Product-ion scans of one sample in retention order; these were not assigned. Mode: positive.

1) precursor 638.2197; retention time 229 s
181.050 48
221.081 100
222.084 10
233.082 18
263.091 21
287.091 12
603.189 83
604.192 17
621.198 77
622.201 22

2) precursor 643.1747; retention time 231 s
159.119 5
188.005 6
235.119 6
327.085 100
328.088 17
339.086 26
343.078 6
435.211 8
438.177 7
481.748 6

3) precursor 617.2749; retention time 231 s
95.048 11
263.139 9
341.141 10
359.164 22
373.183 13
419.187 14
433.203 21
451.216 12
539.267 100
540.271 22

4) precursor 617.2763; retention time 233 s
79.019 62
95.049 98
375.197 48
393.211 32
421.204 69
435.214 73
453.232 96
507.239 40
539.269 100
540.273 36

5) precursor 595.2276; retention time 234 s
95.048 5
175.147 4
235.149 3
349.171 3
359.162 14
360.173 5
373.179 5
473.199 17
475.215 3
595.234 100

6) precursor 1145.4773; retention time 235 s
95.050 10
105.034 9
359.163 13
373.181 11
419.183 7
433.199 15
451.215 12
573.252 100
574.257 32
575.264 23

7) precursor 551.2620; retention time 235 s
95.050 52
263.141 34
277.122 26
345.187 31
355.164 30
359.165 90
419.185 25
433.200 74
451.213 100
551.267 67

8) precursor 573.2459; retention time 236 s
95.049 44
105.034 32
281.154 20
341.149 22
359.170 61
373.183 29
401.178 20
433.203 47
451.214 23
573.250 100

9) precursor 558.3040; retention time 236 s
95.050 82
149.097 31
173.101 19
185.102 29
291.141 24
291.174 22
421.207 28
435.214 35
453.229 100
541.268 23

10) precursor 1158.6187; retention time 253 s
400.181 83
401.185 16
418.191 45
725.388 100
726.391 48
755.400 77
756.401 33
785.411 34
786.409 17
803.417 28

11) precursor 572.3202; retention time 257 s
127.115 7
278.081 9
450.294 5
458.269 27
459.276 8
476.282 100
477.287 12
494.284 5
508.308 22
509.316 7

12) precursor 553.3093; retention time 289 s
251.048 100
252.052 8
307.110 54
308.114 4
363.174 90
364.169 14
419.237 67
420.240 8
475.301 20
476.301 12

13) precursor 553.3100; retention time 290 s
147.118 12
251.048 100
252.053 8
307.111 50
308.114 9
363.172 88
364.172 14
419.234 46
420.243 9
475.299 22

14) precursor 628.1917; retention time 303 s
73.046 20
91.057 30
223.063 44
225.043 78
285.010 52
299.062 87
355.071 100
356.072 23
359.027 20
371.102 43

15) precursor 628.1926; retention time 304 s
91.057 28
223.065 59
225.044 100
285.010 62
299.062 85
300.062 23
355.071 70
356.070 26
359.028 22
371.103 43

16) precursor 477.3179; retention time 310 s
105.068 1
106.082 1
195.030 1
253.068 1
265.038 1
306.183 1
365.194 15
366.193 2
425.279 1
477.320 100

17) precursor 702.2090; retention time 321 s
91.058 31
223.065 54
225.043 81
285.010 62
299.062 100
355.070 96
359.030 52
371.102 60
429.089 38
445.122 27

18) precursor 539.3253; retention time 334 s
279.161 11
282.290 12
283.282 15
371.166 12
441.210 17
497.279 100
498.287 33
499.281 31
500.293 9
539.326 49

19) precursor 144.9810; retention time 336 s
80.939 7
90.935 9
121.942 5
121.966 100
122.949 11
131.962 30

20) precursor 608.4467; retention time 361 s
236.163 86
237.167 11
240.157 8
252.161 8
406.295 20
407.298 4
409.303 4
423.299 5
424.310 3
608.454 100

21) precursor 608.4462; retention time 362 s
150.936 5
236.163 87
237.167 14
252.153 10
317.975 6
322.978 6
336.037 6
406.290 26
423.293 7
608.454 100

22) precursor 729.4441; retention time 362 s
119.087 5
152.032 12
154.050 13
166.087 9
175.148 42
182.081 10
328.226 13
338.215 9
356.223 100
357.225 16

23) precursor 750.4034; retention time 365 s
331.150 5
333.067 3
487.181 3
693.354 14
694.355 6
695.345 5
709.384 100
710.388 39
711.384 32
712.383 4

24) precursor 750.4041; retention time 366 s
331.147 3
333.067 2
487.180 2
693.353 13
694.358 7
695.355 3
709.384 100
710.390 39
711.383 34
712.386 5

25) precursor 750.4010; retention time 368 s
331.152 5
387.210 4
487.191 6
693.351 10
694.358 4
695.353 6
709.385 100
710.387 39
711.383 31
712.385 3

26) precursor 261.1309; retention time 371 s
79.022 10
92.949 11
122.930 6
146.088 8
147.085 8
170.991 17
179.111 6
194.017 7
233.903 7
261.131 100

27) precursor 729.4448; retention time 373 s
119.085 7
147.118 8
152.035 19
154.050 22
175.150 46
182.080 14
328.227 24
338.213 16
356.222 100
357.229 20

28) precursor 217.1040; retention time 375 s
80.946 5
90.974 8
112.909 10
135.928 7
153.935 8
155.086 14
158.956 14
217.106 100

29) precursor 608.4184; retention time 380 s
86.058 1
184.888 2
243.859 2
272.937 1
359.043 2
404.891 1
413.242 1
523.253 1
592.053 1
608.419 100

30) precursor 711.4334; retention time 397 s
105.069 12
119.087 11
133.102 11
147.118 15
154.050 10
175.149 100
203.178 14
356.221 32
357.225 13
711.440 52

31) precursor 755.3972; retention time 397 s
350.209 90
351.216 23
378.207 66
379.209 14
400.186 48
401.193 21
466.203 4
507.228 5
698.377 4
755.404 100

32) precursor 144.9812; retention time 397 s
80.938 5
90.937 2
94.905 6
98.954 14
118.944 3
121.967 100
131.960 20
144.981 3

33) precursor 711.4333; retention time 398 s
93.069 13
107.084 18
119.086 35
145.101 13
152.034 23
175.147 100
203.180 28
338.208 19
356.221 44
711.438 69

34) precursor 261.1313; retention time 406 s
104.066 5
154.943 5
156.960 5
177.119 4
194.012 7
210.887 4
217.022 4
238.882 4
245.154 5
261.130 100

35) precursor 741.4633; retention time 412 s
383.144 40
439.206 61
495.271 95
496.273 21
551.335 47
552.338 18
607.398 63
608.403 20
663.461 100
664.465 39

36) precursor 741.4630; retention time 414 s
327.076 20
383.142 42
439.206 78
495.268 100
496.272 30
551.330 52
552.335 16
607.394 63
663.457 94
664.461 33

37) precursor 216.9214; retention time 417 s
80.930 13
80.950 100
135.928 41
153.935 20

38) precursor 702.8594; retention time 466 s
90.977 40
158.965 44
163.000 2
226.953 100
227.957 2
294.939 11
362.928 35
363.937 2
430.916 24
498.908 3

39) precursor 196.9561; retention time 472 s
72.938 12
79.022 26
95.945 10
100.944 14
101.949 12
102.929 14
117.963 11
119.928 9
134.958 100
152.967 32

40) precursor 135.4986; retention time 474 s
71.929 22
77.987 53
86.994 72
88.964 16
90.948 100
95.009 68
95.998 58
100.943 26
104.014 86
107.950 16

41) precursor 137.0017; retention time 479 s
76.998 7
77.988 24
86.003 33
86.992 75
87.995 6
95.009 100
95.999 85
97.004 11
104.015 49
116.007 13

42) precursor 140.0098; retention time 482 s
78.996 27
79.021 13
80.989 13
88.994 24
97.007 100
99.004 67
101.004 13
122.973 10
124.964 28
125.969 11

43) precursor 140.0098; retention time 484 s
78.998 99
80.990 33
88.993 43
97.006 100
99.003 58
101.006 13
117.012 16
124.964 19
125.002 10
125.973 16

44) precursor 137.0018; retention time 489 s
76.997 14
77.986 18
79.019 6
86.004 13
86.994 71
95.009 100
95.998 63
97.003 5
104.014 44
116.006 7

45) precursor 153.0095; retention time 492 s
72.936 26
78.995 38
90.947 24
97.009 100
101.015 32
104.996 27
110.018 27
123.008 23
141.017 27
141.987 23

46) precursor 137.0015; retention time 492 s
76.998 9
77.987 35
86.001 9
86.994 64
95.010 100
95.998 43
97.002 18
104.013 30
108.011 9
116.008 11

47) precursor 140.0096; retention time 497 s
79.021 20
80.991 17
87.999 14
97.007 100
99.004 63
106.960 18
122.966 15
124.963 47
125.975 15
127.953 14

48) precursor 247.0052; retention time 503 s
125.000 14
143.012 35
143.984 33
153.894 12
159.007 100
168.921 14
168.993 30
171.904 27
186.929 31
187.004 45

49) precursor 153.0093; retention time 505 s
78.996 27
79.021 17
90.946 16
97.008 100
101.015 26
104.994 15
109.011 12
123.008 16
140.979 28
141.014 47

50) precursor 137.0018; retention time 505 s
76.999 10
77.987 27
86.004 35
86.993 71
92.048 8
95.010 100
95.998 95
104.011 43
108.001 8
126.016 7

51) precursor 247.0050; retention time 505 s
125.001 37
140.996 41
143.012 54
143.984 50
159.008 100
168.917 34
168.992 67
171.903 55
186.930 41
187.002 62

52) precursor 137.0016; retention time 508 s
77.987 14
86.003 16
86.993 54
94.992 10
95.009 40
95.999 100
102.948 15
104.010 21
116.017 8
116.995 10

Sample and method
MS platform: Maxis II HD Bruker q-TOF
Study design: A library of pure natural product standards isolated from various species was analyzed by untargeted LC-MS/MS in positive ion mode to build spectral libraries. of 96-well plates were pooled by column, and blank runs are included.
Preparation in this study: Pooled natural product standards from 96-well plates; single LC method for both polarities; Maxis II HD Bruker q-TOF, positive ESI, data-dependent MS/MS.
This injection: run type: standard
Project: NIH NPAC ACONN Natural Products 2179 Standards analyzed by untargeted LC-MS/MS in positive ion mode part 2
